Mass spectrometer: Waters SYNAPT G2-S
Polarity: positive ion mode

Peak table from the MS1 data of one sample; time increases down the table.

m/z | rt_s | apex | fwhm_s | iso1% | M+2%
284.099 | 171 | 2.4e3 | 20 | - | -
192.980 | 171 | 2.4e3 | 20 | - | -
596.139 | 171 | 2.2e3 | 17 | 49 | -
627.066 | 171 | 2.0e3 | 17 | - | -
250.985 | 171 | 2.0e3 | 29 | - | -
676.164 | 171 | 1.9e3 | 20 | - | -
323.005 | 171 | 1.8e3 | 25 | - | -
321.998 | 171 | 1.7e3 | 20 | - | -
275.993 | 171 | 1.5e3 | 34 | - | -
261.978 | 171 | 1.4e3 | 17 | - | -
225.978 | 171 | 1.3e3 | 20 | - | -
137.323 | 171 | 1.1e3 | 17 | - | -
193.003 | 171 | 8.8e2 | 17 | - | -
193.973 | 171 | 8.0e2 | 17 | - | -
674.086 | 171 | 8.0e2 | 17 | - | -
288.942 | 171 | 7.1e2 | 25 | - | -
664.169 | 171 | 5.2e2 | 37 | - | -
285.945 | 171 | 4.8e2 | 17 | - | -
322.054 | 176 | 8.9e3 | 21 | - | -
174.039 | 176 | 5.8e3 | 20 | - | -
510.193 | 176 | 4.7e3 | 16 | - | -
742.199 | 176 | 2.5e3 | 29 | - | -
626.064 | 176 | 1.9e3 | 29 | - | -
371.602 | 176 | 1.2e3 | 17 | - | -
504.506 | 176 | 9.6e2 | 37 | - | -
235.015 | 176 | 9.0e2 | 33 | - | -
532.174 | 180 | 5.0e3 | 16 | - | -
145.050 | 180 | 1.9e3 | 25 | - | -
438.195 | 180 | 1.7e3 | 20 | - | -
446.150 | 180 | 1.5e3 | 21 | - | -
508.005 | 180 | 1.4e3 | 29 | - | -
194.117 | 180 | 1.2e3 | 229 | - | -
677.005 | 180 | 6.1e2 | 29 | - | -
464.079 | 180 | 4.1e2 | 54 | - | -
152.071 | 183 | 7.6e3 | 12 | - | -
370.051 | 183 | 7.0e3 | 21 | - | -
372.065 | 183 | 3.9e3 | 17 | - | -
203.052 | 183 | 3.8e3 | 83 | - | -
468.132 | 183 | 2.4e3 | 21 | - | -
509.145 | 183 | 2.1e3 | 12 | - | -
347.095 | 183 | 1.9e3 | 29 | - | -
136.076 | 183 | 1.7e3 | 16 | - | -
275.110 | 183 | 1.6e3 | 17 | - | -
366.057 | 183 | 1.3e3 | 21 | - | -
173.128 | 188 | 6.9e3 | 21 | - | -
389.130 | 188 | 4.0e3 | 17 | - | -
297.101 | 188 | 3.6e3 | 21 | - | -
139.050 | 188 | 3.1e3 | 33 | - | -
349.139 | 188 | 2.3e3 | 26 | - | -
247.107 | 188 | 2.1e3 | 17 | - | -
385.717 | 188 | 2.0e3 | 29 | 62 | -
161.032 | 188 | 1.3e3 | 12 | - | -
229.097 | 188 | 1.0e3 | 22 | - | -
636.145 | 188 | 1.0e3 | 29 | - | -
580.316 | 188 | 8.9e2 | 26 | - | -
397.255 | 188 | 4.3e2 | 34 | - | -
149.060 | 192 | 7.8e3 | 17 | - | -
131.050 | 192 | 4.9e3 | 17 | - | -
569.164 | 192 | 4.2e3 | 17 | - | -
204.033 | 192 | 3.1e3 | 17 | - | -
107.050 | 192 | 2.2e3 | 17 | - | -
250.039 | 192 | 2.1e3 | 17 | - | -
216.050 | 192 | 1.8e3 | 17 | - | -
688.112 | 192 | 1.8e3 | 22 | - | -
626.056 | 197 | 6.7e3 | 22 | - | -
524.055 | 197 | 5.7e3 | 26 | - | -
428.034 | 197 | 5.7e3 | 17 | - | -
593.191 | 197 | 5.3e3 | 26 | 27 | -
365.104 | 197 | 4.3e3 | 88 | - | -
542.065 | 197 | 4.2e3 | 22 | - | -
439.226 | 197 | 4.1e3 | 29 | - | -
190.045 | 197 | 2.8e3 | 17 | - | -
654.053 | 197 | 2.7e3 | 26 | - | -
461.208 | 197 | 2.1e3 | 26 | - | -
272.020 | 197 | 2.0e3 | 17 | - | -
666.129 | 197 | 1.7e3 | 29 | - | -
455.199 | 197 | 1.1e3 | 17 | - | -
310.175 | 200 | 3.5e3 | 33 | - | -
232.083 | 200 | 2.9e3 | 21 | - | -
272.076 | 200 | 2.7e3 | 16 | - | -
254.160 | 200 | 2.5e3 | 17 | - | -
656.380 | 200 | 1.3e3 | 26 | - | -
367.204 | 200 | 9.4e2 | 24 | - | -
334.580 | 205 | 8.0e3 | 16 | - | -
634.278 | 205 | 3.4e3 | 26 | - | -
436.124 | 205 | 1.2e3 | 46 | - | -
213.122 | 205 | 1.2e3 | 62 | - | -
145.061 | 205 | 1.1e3 | 21 | - | -
373.217 | 205 | 1.0e3 | 26 | - | -
385.254 | 205 | 1.0e3 | 26 | - | -
495.250 | 205 | 1.0e3 | 21 | - | -
431.223 | 205 | 9.5e2 | 41 | - | -
487.266 | 209 | 7.9e3 | 26 | 41 | -
249.134 | 209 | 7.8e3 | 21 | - | -
612.296 | 209 | 7.6e3 | 26 | 32 | 10
143.073 | 209 | 6.8e3 | 26 | - | -
159.092 | 209 | 6.6e3 | 29 | - | -
498.257 | 209 | 5.8e3 | 17 | 38 | -
142.065 | 209 | 5.7e3 | 26 | - | -
132.081 | 209 | 5.0e3 | 33 | - | -
243.044 | 209 | 4.2e3 | 34 | - | -
656.260 | 209 | 3.9e3 | 21 | - | -
130.066 | 209 | 3.9e3 | 29 | - | -
117.058 | 209 | 2.9e3 | 29 | - | -
115.054 | 209 | 2.7e3 | 21 | - | -
160.076 | 209 | 2.7e3 | 29 | - | -
306.189 | 209 | 2.3e3 | 24 | - | -
265.034 | 209 | 2.3e3 | 29 | - | -
311.030 | 209 | 2.1e3 | 21 | - | -
214.018 | 209 | 2.0e3 | 21 | - | -
205.098 | 209 | 1.8e3 | 26 | - | -
484.752 | 209 | 1.8e3 | 21 | - | -
110.072 | 209 | 1.4e3 | 84 | - | -
117.070 | 209 | 1.0e3 | 24 | - | -
179.049 | 209 | 9.1e2 | 41 | - | -
283.140 | 209 | 8.2e2 | 29 | - | -
506.244 | 209 | 6.4e2 | 29 | - | -
504.276 | 209 | 5.9e2 | 38 | - | -
412.247 | 213 | 8.9e3 | 26 | 50 | -
486.062 | 213 | 3.7e3 | 21 | - | -
381.211 | 213 | 3.5e3 | 16 | - | -
468.244 | 213 | 3.2e3 | 38 | - | -
452.249 | 213 | 3.0e3 | 12 | - | -
252.073 | 213 | 2.9e3 | 24 | - | -
308.091 | 213 | 2.8e3 | 21 | - | -
288.179 | 213 | 2.2e3 | 16 | - | -
557.751 | 213 | 1.9e3 | 38 | 52 | -
490.225 | 213 | 1.2e3 | 41 | - | -
496.251 | 213 | 1.1e3 | 41 | - | -
411.116 | 213 | 8.7e2 | 29 | - | -
358.213 | 213 | 8.4e2 | 24 | - | -
366.108 | 213 | 7.5e2 | 43 | - | -
149.024 | 213 | 7.0e2 | 50 | - | -
379.018 | 213 | 6.2e2 | 21 | - | -
414.268 | 213 | 5.1e2 | 33 | - | -
350.120 | 218 | 9.1e3 | 17 | - | -
185.098 | 218 | 9.1e3 | 21 | - | -
292.117 | 218 | 8.0e3 | 14 | - | -
264.123 | 218 | 3.3e3 | 14 | - | -
423.237 | 218 | 3.3e3 | 29 | - | -
380.194 | 218 | 2.5e3 | 26 | - | -
351.682 | 218 | 1.9e3 | 21 | 55 | -
469.246 | 218 | 1.7e3 | 26 | - | -
543.532 | 218 | 1.7e3 | 16 | - | -
434.232 | 218 | 1.5e3 | 26 | - | -
382.227 | 218 | 1.4e3 | 33 | - | -
344.197 | 218 | 1.2e3 | 21 | - | -
491.760 | 218 | 1.1e3 | 21 | - | -
543.785 | 218 | 1.0e3 | 24 | - | -
425.541 | 218 | 7.5e2 | 29 | - | -
186.105 | 221 | 7.9e3 | 14 | - | -
421.137 | 221 | 6.6e3 | 17 | - | -
280.122 | 221 | 5.4e3 | 22 | - | -
230.096 | 221 | 4.9e3 | 17 | - | -
427.731 | 221 | 2.8e3 | 17 | - | -
281.106 | 221 | 2.8e3 | 34 | - | -
272.170 | 221 | 1.8e3 | 46 | - | -
363.165 | 221 | 1.5e3 | 29 | - | -
440.753 | 221 | 1.4e3 | 22 | - | -
401.222 | 221 | 1.0e3 | 17 | - | -
155.082 | 221 | 1.0e3 | 46 | - | -
447.170 | 221 | 9.5e2 | 29 | - | -
444.245 | 221 | 8.8e2 | 21 | - | -
515.251 | 221 | 7.7e2 | 41 | - | -
614.166 | 221 | 7.6e2 | 34 | - | -
827.382 | 221 | 7.6e2 | 17 | - | -
123.080 | 221 | 7.4e2 | 21 | - | -
557.249 | 226 | 2.3e3 | 29 | 41 | -
282.116 | 226 | 2.1e3 | 21 | - | -
451.747 | 226 | 1.5e3 | 29 | - | -
434.711 | 226 | 1.1e3 | 17 | - | -
279.864 | 226 | 7.8e2 | 29 | - | -
476.187 | 230 | 5.3e3 | 13 | - | -
276.179 | 230 | 2.5e3 | 21 | - | -
440.759 | 230 | 1.1e3 | 33 | - | -
288.920 | 230 | 6.6e2 | 26 | - | -
427.252 | 235 | 2.0e3 | 21 | - | -
579.280 | 235 | 1.7e3 | 33 | - | -
214.917 | 235 | 1.0e3 | 62 | - | -
307.860 | 235 | 7.8e2 | 34 | - | -
119.035 | 238 | 4.6e3 | 17 | - | -
434.736 | 238 | 1.7e3 | 21 | - | -
515.258 | 238 | 1.4e3 | 76 | - | -
592.317 | 238 | 8.7e2 | 38 | - | -
603.306 | 238 | 7.9e2 | 43 | - | -
193.930 | 238 | 7.5e2 | 63 | - | -
175.119 | 238 | 7.2e2 | 59 | - | -
426.199 | 238 | 7.0e2 | 24 | - | -
152.071 | 242 | 8.3e3 | 17 | - | -
520.601 | 242 | 2.7e3 | 29 | - | -
173.080 | 242 | 2.7e3 | 26 | - | -
110.060 | 242 | 2.3e3 | 12 | - | -
475.262 | 242 | 2.0e3 | 29 | - | -
530.771 | 242 | 1.6e3 | 59 | - | -
272.171 | 242 | 8.6e2 | 38 | - | -
184.097 | 247 | 8.0e3 | 12 | - | -
578.953 | 247 | 6.1e3 | 21 | 117 | -
251.137 | 247 | 3.1e3 | 17 | - | -
434.966 | 247 | 2.7e3 | 24 | - | -
429.964 | 247 | 2.1e3 | 17 | - | -
